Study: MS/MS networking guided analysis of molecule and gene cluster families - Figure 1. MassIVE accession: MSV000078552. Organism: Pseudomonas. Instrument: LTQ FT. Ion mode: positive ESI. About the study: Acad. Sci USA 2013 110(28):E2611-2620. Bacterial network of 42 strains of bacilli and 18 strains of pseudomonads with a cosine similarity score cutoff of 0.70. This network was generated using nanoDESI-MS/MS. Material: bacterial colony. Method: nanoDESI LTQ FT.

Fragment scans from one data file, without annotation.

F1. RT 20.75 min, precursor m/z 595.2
mass/charge	518.3	526.0	527.1	528.1	530.1	548.0	549.0	550.4	576.2	577.2
Abund	22	67	100	36	54	22	27	32	50	48

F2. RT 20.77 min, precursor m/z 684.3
mass/charge	341.2	429.2	546.8	614.9	615.9	636.9	638.0	660.0	660.9	665.0
Abund	53	81	99	56	38	86	64	48	100	55

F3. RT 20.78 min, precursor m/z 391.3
mass/charge	149.2	167.2	250.3	279.3	323.1	360.4	361.4	372.3	373.3	374.4
Abund	100	17	17	29	28	24	18	25	34	30

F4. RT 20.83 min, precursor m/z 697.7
mass/charge	560.0	560.9	627.9	628.9	650.2	650.9	651.8	674.5	678.7	679.5
Abund	32	90	34	100	33	63	24	34	38	53

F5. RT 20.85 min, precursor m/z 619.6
mass/charge	482.9	535.1	550.4	551.0	559.2	573.1	595.4	596.1	600.6	601.3
Abund	81	19	23	85	21	53	20	100	46	35

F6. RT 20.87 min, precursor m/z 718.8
mass/charge	576.6	582.8	649.0	650.0	651.1	671.8	672.9	694.8	699.6	700.5
Abund	65	45	52	59	63	100	36	45	43	36

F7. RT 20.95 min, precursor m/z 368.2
mass/charge	203.1	205.2	299.1	300.1	301.1	307.3	321.2	332.5	349.2	350.4
Abund	21	22	79	30	38	33	54	40	83	100

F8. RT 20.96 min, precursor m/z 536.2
mass/charge	399.0	467.0	468.9	489.1	490.3	491.4	492.3	517.3	518.3	519.1
Abund	33	93	31	65	35	100	29	58	41	68

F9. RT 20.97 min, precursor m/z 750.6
mass/charge	493.4	682.0	683.0	704.1	704.9	706.3	707.7	726.9	731.5	733.2
Abund	56	97	76	100	57	51	51	47	63	60

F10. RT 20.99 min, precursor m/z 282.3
mass/charge	135.3	149.2	163.3	165.3	207.2	247.3	263.3	264.3	265.3	272.7
Abund	10	11	7	11	7	80	10	22	100	7

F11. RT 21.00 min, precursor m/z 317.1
mass/charge	181.2	203.2	218.3	248.4	249.0	270.3	271.1	298.3	299.3	307.5
Abund	14	14	8	33	100	10	19	46	33	11

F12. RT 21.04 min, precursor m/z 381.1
mass/charge	210.4	219.2	243.1	243.9	245.1	313.1	335.2	362.7	363.4	364.4
Abund	22	100	24	20	62	62	17	36	57	23
